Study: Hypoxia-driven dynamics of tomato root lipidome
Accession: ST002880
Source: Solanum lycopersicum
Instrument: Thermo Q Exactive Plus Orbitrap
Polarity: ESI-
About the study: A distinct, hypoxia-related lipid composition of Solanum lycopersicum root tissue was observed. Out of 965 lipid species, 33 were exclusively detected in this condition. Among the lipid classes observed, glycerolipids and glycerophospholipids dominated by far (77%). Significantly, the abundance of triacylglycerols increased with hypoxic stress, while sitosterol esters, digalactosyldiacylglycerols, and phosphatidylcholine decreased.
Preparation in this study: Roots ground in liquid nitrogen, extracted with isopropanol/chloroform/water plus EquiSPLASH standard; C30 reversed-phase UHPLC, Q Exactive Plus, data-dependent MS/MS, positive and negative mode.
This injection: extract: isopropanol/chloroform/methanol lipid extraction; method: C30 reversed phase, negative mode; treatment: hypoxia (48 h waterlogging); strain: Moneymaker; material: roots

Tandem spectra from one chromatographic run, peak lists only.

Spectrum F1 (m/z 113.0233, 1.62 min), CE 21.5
<Mz>68.994</Mz>
<h>100.0</h>

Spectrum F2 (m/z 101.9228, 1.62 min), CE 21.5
<Mz>99.924 101.923</Mz>
<h>100.0 38.6</h>

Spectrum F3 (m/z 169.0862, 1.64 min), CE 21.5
<Mz>71.049 125.059 125.096 126.099 169.086</Mz>
<h>2.9 5.0 100.0 3.2 26.1</h>

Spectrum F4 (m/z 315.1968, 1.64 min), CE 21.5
<Mz>91.021 115.920 149.936 159.971 161.969 224.865 226.880 249.116 270.869 271.064 283.783 286.865 308.088 309.121 315.197</Mz>
<h>1.1 1.2 1.4 4.3 8.4 5.2 1.5 1.1 2.7 1.1 1.2 2.3 1.1 1.2 100.0</h>

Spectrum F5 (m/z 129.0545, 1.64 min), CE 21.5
<Mz>57.033 67.017 84.937 84.984 85.028 99.925 101.023 101.916 129.055</Mz>
<h>41.7 43.3 34.4 57.1 98.1 100.0 65.7 30.4 93.4</h>

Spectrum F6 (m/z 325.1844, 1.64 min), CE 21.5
<Mz>58.964 60.932 85.012 108.922 153.091 171.102 175.865 307.226 325.184</Mz>
<h>1.9 1.5 1.8 2.2 2.2 28.8 2.3 2.1 100.0</h>

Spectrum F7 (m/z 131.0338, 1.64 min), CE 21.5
<Mz>58.070 75.030 77.986 85.064 87.044 98.938 99.924 113.925 124.916 131.033</Mz>
<h>3.8 3.5 3.7 11.0 23.6 4.8 49.3 100.0 3.9 12.7</h>

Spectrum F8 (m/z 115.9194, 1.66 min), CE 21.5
<Mz>70.899 70.902 99.924 115.919</Mz>
<h>1.6 0.7 10.6 100.0</h>

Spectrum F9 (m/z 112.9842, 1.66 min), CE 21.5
<Mz>68.994 112.984</Mz>
<h>100.0 9.7</h>

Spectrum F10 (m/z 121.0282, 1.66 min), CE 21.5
<Mz>69.016 69.020 121.028</Mz>
<h>6.6 9.8 100.0</h>

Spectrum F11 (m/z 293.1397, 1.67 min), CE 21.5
<Mz>71.012 121.101 171.102 220.146 221.154 235.171 236.105 249.187 275.202 293.140</Mz>
<h>7.4 5.2 13.6 9.7 64.8 2.6 100.0 3.6 38.4 32.2</h>

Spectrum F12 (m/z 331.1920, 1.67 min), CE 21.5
<Mz>70.985 70.989 75.888 96.943 153.054 154.980 183.898 196.058 240.825 331.192</Mz>
<h>5.9 2.7 1.7 1.6 2.5 1.6 1.7 1.6 2.8 100.0</h>

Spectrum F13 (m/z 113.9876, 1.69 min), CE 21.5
<Mz>68.994 69.998 97.930 113.988</Mz>
<h>100.0 88.1 55.9 16.9</h>

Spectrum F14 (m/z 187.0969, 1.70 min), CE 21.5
<Mz>72.106 97.930 99.924 113.925 115.920 116.927 125.096 142.897 143.898 144.016 158.892 159.892 169.086 187.097</Mz>
<h>1.6 3.0 5.0 6.4 2.4 2.2 44.8 5.3 5.3 1.6 7.3 7.9 1.9 100.0</h>

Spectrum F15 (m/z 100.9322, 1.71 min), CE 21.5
<Mz>99.924 100.902 100.925 100.932</Mz>
<h>29.7 0.6 30.0 100.0</h>

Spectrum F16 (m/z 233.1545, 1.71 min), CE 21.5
<Mz>129.018 233.154</Mz>
<h>0.6 100.0</h>

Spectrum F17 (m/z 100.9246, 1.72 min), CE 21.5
<Mz>99.924 100.925 100.932 100.967</Mz>
<h>32.7 33.6 100.0 0.5</h>

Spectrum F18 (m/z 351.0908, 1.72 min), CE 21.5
<Mz>96.959 99.924 131.914 351.092</Mz>
<h>14.9 28.9 100.0 5.8</h>

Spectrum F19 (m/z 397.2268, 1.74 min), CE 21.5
<Mz>99.007 100.011 161.154 177.880 212.066 244.151 337.158 352.092 379.167 397.227</Mz>
<h>3.4 1.2 0.7 1.3 0.9 0.7 1.3 0.9 1.5 100.0</h>

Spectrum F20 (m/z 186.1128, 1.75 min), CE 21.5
<Mz>66.932 70.990 99.924 125.096 139.888 141.904 142.094 142.896 158.892 186.113</Mz>
<h>3.1 14.2 5.4 63.5 4.4 3.7 4.6 7.5 13.3 100.0</h>

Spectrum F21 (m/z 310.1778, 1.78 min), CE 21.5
<Mz>62.962 152.810 155.107 156.110 171.103 172.106 184.143 185.118 210.121 248.210 266.220 292.200 310.177</Mz>
<h>1.4 1.4 1.6 2.0 2.2 2.2 2.1 2.5 2.1 2.6 2.3 6.5 100.0</h>

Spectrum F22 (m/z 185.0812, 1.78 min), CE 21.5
<Mz>123.080 125.096 138.890 140.899 141.091 141.904 156.894 185.081</Mz>
<h>11.8 16.7 8.6 28.1 100.0 10.8 42.7 94.7</h>

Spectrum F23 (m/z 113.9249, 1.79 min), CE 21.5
<Mz>57.033 60.937 68.994 69.998 71.099 95.058 97.930 113.925</Mz>
<h>0.7 0.6 17.9 15.6 0.5 0.6 9.2 100.0</h>

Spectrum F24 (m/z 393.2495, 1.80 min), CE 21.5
<Mz>50.040 62.067 87.989 99.924 116.927 175.023 180.889 334.166 344.904 375.125</Mz>
<h>22.9 23.8 20.2 46.3 46.7 42.2 54.0 100.0 32.0 37.0</h>

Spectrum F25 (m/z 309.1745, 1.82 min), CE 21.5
<Mz>155.107 171.102 183.138 185.117 209.118 233.154 265.218 281.213 291.197 309.175</Mz>
<h>2.0 3.1 1.0 1.9 0.7 1.1 1.7 0.7 5.4 100.0</h>

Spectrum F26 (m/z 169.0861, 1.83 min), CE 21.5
<Mz>71.049 83.049 97.064 125.060 125.096 126.099 169.086</Mz>
<h>2.4 2.2 2.0 5.1 100.0 3.0 27.2</h>

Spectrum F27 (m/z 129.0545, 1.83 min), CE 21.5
<Mz>57.033 84.984 85.028 97.930 99.924 101.023 129.055</Mz>
<h>32.8 94.3 88.9 34.0 93.0 27.9 100.0</h>

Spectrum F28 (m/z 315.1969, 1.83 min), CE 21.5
<Mz>90.922 99.924 108.055 115.920 126.010 128.007 159.972 161.969 162.972 224.865 226.879 270.870 283.784 285.329 286.865 309.129 311.665 315.197</Mz>
<h>1.4 2.3 1.0 1.1 2.4 1.4 27.3 48.6 1.1 3.0 1.5 2.0 1.5 1.1 2.2 1.1 1.1 100.0</h>

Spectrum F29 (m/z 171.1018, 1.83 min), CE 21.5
<Mz>51.997 92.102 99.924 104.123 109.065 113.925 115.919 127.039 127.075 127.112 171.102</Mz>
<h>2.2 2.3 2.9 2.4 3.4 3.0 5.7 3.0 21.5 9.3 100.0</h>

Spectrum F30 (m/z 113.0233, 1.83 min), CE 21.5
<Mz>68.994</Mz>
<h>100.0</h>

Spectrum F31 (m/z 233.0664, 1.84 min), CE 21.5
<Mz>233.105 233.154 233.203</Mz>
<h>0.7 100.0 0.6</h>

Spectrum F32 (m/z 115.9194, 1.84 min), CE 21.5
<Mz>70.900 99.924 115.919</Mz>
<h>1.8 11.7 100.0</h>

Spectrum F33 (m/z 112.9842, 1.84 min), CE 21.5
<Mz>68.994 69.778 112.984</Mz>
<h>100.0 3.0 10.1</h>

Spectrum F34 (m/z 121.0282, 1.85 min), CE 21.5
<Mz>69.900 69.904 80.996 94.028 121.028</Mz>
<h>2.2 8.1 0.9 1.3 100.0</h>

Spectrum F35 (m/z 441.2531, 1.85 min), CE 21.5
<Mz>99.007 99.924 100.925 140.986 244.801 293.180 335.151 395.171 396.155 419.161 441.253</Mz>
<h>3.2 1.7 1.4 1.4 1.5 7.8 33.1 4.4 1.7 1.6 100.0</h>

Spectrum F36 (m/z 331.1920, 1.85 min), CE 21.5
<Mz>60.050 80.065 117.049 122.151 198.099 210.169 240.826 272.053 331.192</Mz>
<h>1.3 1.5 1.6 1.6 1.4 1.5 2.2 1.5 100.0</h>

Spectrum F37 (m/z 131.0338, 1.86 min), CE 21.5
<Mz>66.989 69.033 85.064 87.044 98.938 99.924 113.925 131.033</Mz>
<h>4.2 5.0 16.0 19.7 6.8 46.5 100.0 10.1</h>

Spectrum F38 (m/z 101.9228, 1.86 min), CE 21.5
<Mz>99.924 101.923</Mz>
<h>100.0 42.7</h>

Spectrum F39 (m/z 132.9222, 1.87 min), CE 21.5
<Mz>100.932 115.919 116.920 132.922</Mz>
<h>9.1 100.0 4.3 19.9</h>

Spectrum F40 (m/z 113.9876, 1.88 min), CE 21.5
<Mz>68.994 69.998 97.930 113.988</Mz>
<h>100.0 95.5 64.3 22.2</h>

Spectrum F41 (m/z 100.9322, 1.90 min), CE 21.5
<Mz>70.164 100.932</Mz>
<h>2.4 100.0</h>

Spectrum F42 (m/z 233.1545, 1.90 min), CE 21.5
<Mz>233.105 233.154</Mz>
<h>0.7 100.0</h>

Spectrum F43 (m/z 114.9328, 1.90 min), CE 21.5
<Mz>68.994 97.930 99.924 114.933</Mz>
<h>8.4 8.2 73.0 100.0</h>

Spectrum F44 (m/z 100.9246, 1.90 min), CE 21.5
<Mz>70.144 100.925</Mz>
<h>6.6 100.0</h>

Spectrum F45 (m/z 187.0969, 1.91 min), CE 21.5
<Mz>59.012 64.029 98.938 99.924 113.925 116.927 125.096 126.098 142.866 142.897 142.929 143.071 143.107 143.898 158.892 159.893 169.087 187.097</Mz>
<h>3.2 2.1 2.7 4.0 6.5 3.1 42.9 2.1 1.7 4.0 2.0 1.9 2.6 5.7 5.7 10.0 2.1 100.0</h>

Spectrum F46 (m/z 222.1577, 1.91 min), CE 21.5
<Mz>145.899 146.898 160.885 161.884 162.892 176.024 189.889 190.887 222.158</Mz>
<h>2.1 2.9 6.8 4.9 8.4 4.1 8.8 9.9 100.0</h>

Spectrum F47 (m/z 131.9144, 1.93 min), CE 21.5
<Mz>99.924 100.932 115.919</Mz>
<h>9.5 5.8 100.0</h>

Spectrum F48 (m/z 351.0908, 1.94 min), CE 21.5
<Mz>69.009 69.013 76.949 96.959 99.924 131.914 168.983 189.210 197.096 263.262 273.982 348.131 351.091</Mz>
<h>70.9 9.6 3.2 19.3 32.2 100.0 3.1 2.8 2.8 3.5 3.4 3.2 4.0</h>

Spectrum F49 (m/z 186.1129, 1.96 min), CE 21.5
<Mz>81.041 125.096 142.094 142.897 152.851 158.892 164.876 186.113</Mz>
<h>3.1 70.1 5.2 6.0 3.4 9.5 4.0 100.0</h>

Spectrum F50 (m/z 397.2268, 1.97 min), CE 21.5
<Mz>50.019 70.031 149.171 188.976 351.827 397.226</Mz>
<h>1.6 15.3 1.6 1.9 2.1 100.0</h>

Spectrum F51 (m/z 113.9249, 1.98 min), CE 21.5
<Mz>59.088 68.994 69.998 97.930 113.925</Mz>
<h>0.7 23.4 21.8 11.2 100.0</h>

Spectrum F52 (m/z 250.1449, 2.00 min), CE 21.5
<Mz>55.039 85.028 99.007 103.919 123.945 129.018 173.007 204.980 250.145</Mz>
<h>1.8 2.7 3.0 5.1 2.4 12.4 2.3 4.3 100.0</h>

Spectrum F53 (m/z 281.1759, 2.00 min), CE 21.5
<Mz>224.826 281.176</Mz>
<h>29.9 100.0</h>

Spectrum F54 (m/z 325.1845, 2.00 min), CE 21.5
<Mz>70.435 325.184</Mz>
<h>1.8 100.0</h>

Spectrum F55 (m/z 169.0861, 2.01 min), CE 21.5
<Mz>52.983 71.049 97.065 125.059 125.096 126.099 169.086</Mz>
<h>2.3 4.6 3.2 4.5 100.0 4.1 28.2</h>

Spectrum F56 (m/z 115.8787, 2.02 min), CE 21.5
<Mz>69.986 99.924</Mz>
<h>28.1 100.0</h>

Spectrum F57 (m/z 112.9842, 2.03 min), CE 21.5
<Mz>68.994 69.778 112.984</Mz>
<h>100.0 3.3 9.6</h>

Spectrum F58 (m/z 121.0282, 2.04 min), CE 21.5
<Mz>76.048 83.111 94.028 108.020 121.028</Mz>
<h>0.9 0.9 1.1 1.0 100.0</h>

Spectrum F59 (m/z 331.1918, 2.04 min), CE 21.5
<Mz>59.205 62.558 63.403 65.241 67.224 67.450 70.396 72.493 84.593 85.288 89.541 91.925 135.763 210.455 240.825 331.192</Mz>
<h>1.6 1.6 2.0 1.7 1.8 1.8 14.4 1.8 1.6 1.5 1.8 1.8 1.8 2.0 4.8 100.0</h>

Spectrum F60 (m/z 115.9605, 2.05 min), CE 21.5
<Mz>99.924</Mz>
<h>100.0</h>

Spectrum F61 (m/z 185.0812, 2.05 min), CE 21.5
<Mz>79.086 84.020 104.115 123.080 125.096 138.890 140.877 140.899 141.091 141.904 150.960 153.055 156.894 157.049 185.081</Mz>
<h>3.1 4.1 3.9 4.3 11.2 4.2 3.3 11.6 70.5 4.9 3.5 4.2 13.8 4.5 100.0</h>

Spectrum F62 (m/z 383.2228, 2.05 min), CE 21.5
<Mz>168.800 303.107 383.222</Mz>
<h>3.4 3.8 100.0</h>

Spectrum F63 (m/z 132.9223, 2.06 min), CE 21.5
<Mz>100.932 115.919 116.919 132.922</Mz>
<h>9.4 100.0 3.9 19.4</h>

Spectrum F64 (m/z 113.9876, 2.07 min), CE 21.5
<Mz>68.994 69.998 97.930 98.008 113.988</Mz>
<h>100.0 83.8 42.0 3.4 18.2</h>

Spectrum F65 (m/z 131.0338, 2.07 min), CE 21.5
<Mz>57.925 60.943 72.911 85.064 87.043 98.938 99.924 113.925 131.034</Mz>
<h>5.2 5.0 4.4 9.8 25.0 7.8 37.5 100.0 13.2</h>

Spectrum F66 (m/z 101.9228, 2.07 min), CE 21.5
<Mz>70.988 99.924 101.923</Mz>
<h>5.4 100.0 32.4</h>

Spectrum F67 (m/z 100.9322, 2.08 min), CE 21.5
<Mz>99.924 100.902 100.925 100.932 100.958 100.966</Mz>
<h>36.1 0.8 41.7 100.0 0.5 0.6</h>

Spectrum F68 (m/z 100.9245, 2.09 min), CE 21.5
<Mz>99.924 100.925 100.932 100.963</Mz>
<h>40.9 50.2 100.0 0.7</h>

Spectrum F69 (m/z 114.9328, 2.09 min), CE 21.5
<Mz>68.994 97.930 99.924 114.933</Mz>
<h>14.1 9.5 91.9 100.0</h>

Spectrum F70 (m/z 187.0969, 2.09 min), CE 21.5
<Mz>59.012 82.978 97.930 98.938 99.924 100.932 113.925 115.919 116.927 125.096 126.099 142.897 142.912 143.898 158.892 159.892 169.086 187.097</Mz>
<h>2.9 1.6 3.0 4.2 4.9 1.7 5.4 3.2 3.7 43.8 3.2 4.2 1.8 4.3 5.2 8.6 3.3 100.0</h>

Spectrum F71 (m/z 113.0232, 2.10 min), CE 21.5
<Mz>68.994</Mz>
<h>100.0</h>

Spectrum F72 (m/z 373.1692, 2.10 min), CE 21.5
<Mz>82.868 129.054 163.193 238.067 295.138 328.851 357.011</Mz>
<h>18.5 100.0 23.5 39.9 68.7 24.4 25.6</h>

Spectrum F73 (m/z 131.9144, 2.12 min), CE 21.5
<Mz>69.928 99.924 100.932 115.919</Mz>
<h>7.7 11.7 5.6 100.0</h>

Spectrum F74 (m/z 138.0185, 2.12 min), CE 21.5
<Mz>108.020 111.034 138.018</Mz>
<h>6.2 4.9 100.0</h>
